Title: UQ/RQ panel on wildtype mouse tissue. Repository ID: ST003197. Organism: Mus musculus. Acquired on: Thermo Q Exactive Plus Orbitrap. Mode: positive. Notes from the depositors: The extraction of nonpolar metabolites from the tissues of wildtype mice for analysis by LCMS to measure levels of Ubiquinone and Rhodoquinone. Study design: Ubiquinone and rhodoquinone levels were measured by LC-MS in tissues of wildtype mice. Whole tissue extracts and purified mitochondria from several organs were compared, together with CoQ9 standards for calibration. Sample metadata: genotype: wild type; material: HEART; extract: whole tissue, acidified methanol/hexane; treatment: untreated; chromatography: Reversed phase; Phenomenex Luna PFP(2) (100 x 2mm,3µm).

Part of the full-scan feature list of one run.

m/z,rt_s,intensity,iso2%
766.530,280,6.2e4,-
872.724,280,5.2e4,-
935.720,280,5.0e4,70
774.438,280,5.0e4,-
791.544,280,4.1e4,-
922.755,280,3.8e4,-
897.752,280,3.7e4,-
908.699,280,3.1e4,-
645.367,280,3.0e4,-
750.522,281,7.8e5,30
663.454,282,2.8e7,11
680.480,282,9.5e6,12
708.511,282,5.4e6,13
736.542,282,2.6e6,14
685.435,282,2.5e6,12
701.409,282,2.0e6,18
607.391,282,8.6e5,9
762.557,282,3.9e5,-
732.939,282,2.5e5,-
807.405,282,2.3e5,-
663.688,282,1.8e5,-
663.220,282,1.8e5,-
797.378,282,1.7e5,-
806.405,282,1.5e5,-
722.516,282,1.4e5,-
798.371,282,1.1e5,43
796.376,282,9.1e4,-
766.378,282,8.2e4,-
753.952,282,7.4e4,-
647.417,282,6.8e4,-
774.564,282,6.7e4,-
752.951,282,6.7e4,-
663.153,282,6.6e4,-
663.756,282,5.9e4,-
680.724,282,5.6e4,-
765.573,282,5.3e4,-
788.504,282,5.2e4,-
835.572,282,4.6e4,-
811.350,282,4.1e4,-
810.360,282,3.7e4,-
841.513,282,3.0e4,-
832.537,282,3.0e4,-
726.460,282,3.5e5,14
792.601,282,3.2e5,20
836.573,282,2.4e5,22
975.768,282,1.7e5,24
892.691,282,8.0e4,-
817.454,282,6.7e4,-
809.380,282,6.1e4,-
775.562,282,5.9e4,-
920.727,282,5.7e4,-
706.499,282,5.6e4,-
776.560,282,5.5e4,35
814.648,282,5.1e4,-
713.437,282,5.0e4,-
934.726,282,4.0e4,-
649.426,282,4.0e4,-
708.769,282,3.4e4,-
731.494,283,2.0e5,-
606.587,283,4.6e4,-
734.652,283,4.4e4,-
721.499,283,4.2e4,-
819.592,283,3.6e4,-
707.491,283,3.5e4,-
688.426,283,3.5e4,-
850.377,283,3.1e4,-
834.588,283,6.2e4,-
884.694,283,3.5e4,-
910.702,283,3.2e4,-
879.581,283,3.2e4,-
632.572,284,7.2e4,-
936.763,284,4.8e4,-
937.748,284,4.0e4,-
605.521,284,3.3e4,-
600.559,285,3.0e4,-
690.628,285,6.4e4,-
658.601,285,4.4e4,-
892.737,286,4.6e4,-
860.638,286,3.1e4,-
748.673,287,4.6e4,-
628.604,288,7.9e4,-
614.622,288,5.1e4,-
613.620,288,4.4e4,-
646.608,288,1.7e5,15
793.606,288,4.5e4,-
828.662,288,4.3e4,42
616.579,288,3.7e4,-
624.606,289,4.2e4,-
620.600,290,2.2e5,11
602.584,290,1.3e5,-
603.595,290,5.2e4,-
704.641,290,5.6e4,25
846.650,291,2.9e4,-
628.595,294,3.9e4,-
998.290,295,8.6e4,-
660.615,295,8.3e4,18
607.528,295,4.0e4,-
686.642,295,2.9e4,-
611.630,296,1.4e5,-
920.744,296,2.9e4,-
604.526,297,1.7e5,-
750.407,298,1.6e5,53
647.461,298,1.1e5,-
634.615,298,1.1e5,19
608.600,298,9.4e4,-
638.659,298,1.1e5,-
652.636,298,5.2e4,39
610.185,299,2.4e6,45
603.524,299,4.2e5,-
631.114,299,3.9e5,47
612.611,299,9.7e4,-
686.401,299,5.6e4,-
883.679,299,4.7e4,-
922.745,299,3.6e4,-
774.446,299,3.6e4,-
611.354,299,3.4e4,-
843.662,299,3.3e4,-
920.716,299,3.1e4,-
891.682,299,3.1e4,-
870.717,299,3.1e4,-
871.724,299,3.0e4,-
610.627,300,3.4e5,-
616.594,300,9.1e4,-
639.663,300,4.9e4,-
642.603,300,3.4e4,19
621.544,301,4.0e4,-
828.648,301,3.6e4,38
834.602,301,3.1e4,-
674.630,301,3.1e4,32
648.631,302,2.2e5,-
685.390,302,1.5e5,-
833.598,302,3.4e4,-
630.619,303,1.5e5,-
631.636,303,5.7e4,-
907.671,303,4.1e4,-
835.586,303,3.2e4,-
797.646,304,7.9e4,-
796.647,304,7.8e4,-
631.632,304,7.3e4,23
854.551,304,3.0e4,-
860.678,305,3.5e5,20
865.632,305,1.5e5,-
881.598,305,1.0e5,-
622.615,306,2.6e5,12
604.606,306,1.7e5,19
913.726,306,4.3e4,-
888.716,306,3.4e4,-
621.432,306,3.2e4,-
624.631,306,3.0e4,-
941.735,307,3.0e4,-
966.758,308,6.0e4,-
987.679,308,3.7e4,-
884.691,310,3.8e4,-
941.741,310,3.8e4,-
920.721,310,3.2e4,-
992.772,311,2.9e5,28
997.726,311,7.0e4,-
647.506,311,4.0e4,-
824.659,311,3.4e4,-
650.646,311,3.4e4,-
939.741,311,3.1e4,-
942.755,314,8.8e4,42
947.714,314,3.0e4,-
636.631,315,1.2e5,-
963.678,315,4.9e4,38
618.619,315,8.3e4,15
919.717,317,3.7e4,-
994.789,318,1.6e5,-
610.612,319,3.2e4,-
817.472,319,2.9e4,-
638.658,319,1.1e5,-
684.204,320,1.3e6,52
705.133,320,1.9e5,61
631.553,320,1.1e5,15
613.615,320,4.4e4,-
884.685,320,3.2e4,-
615.579,320,4.3e5,10
752.510,320,3.4e4,-
793.615,321,4.4e5,-
794.619,321,3.7e5,-
729.559,321,4.6e4,-
639.662,321,4.3e4,-
730.563,321,3.7e4,-
912.737,321,3.4e4,-
761.591,321,3.2e4,-
892.700,321,3.0e4,-
917.709,322,4.1e4,-
796.644,322,3.5e4,-
933.690,322,3.3e4,-
628.375,323,1.1e5,10
891.689,323,3.4e4,-
968.774,325,1.9e5,-
989.700,325,1.8e5,-
973.726,325,8.6e4,-
650.645,326,1.9e5,13
632.639,326,1.5e5,17
669.422,326,3.8e4,-
699.599,327,7.4e4,16
939.686,327,6.5e4,-
721.584,327,5.3e4,-
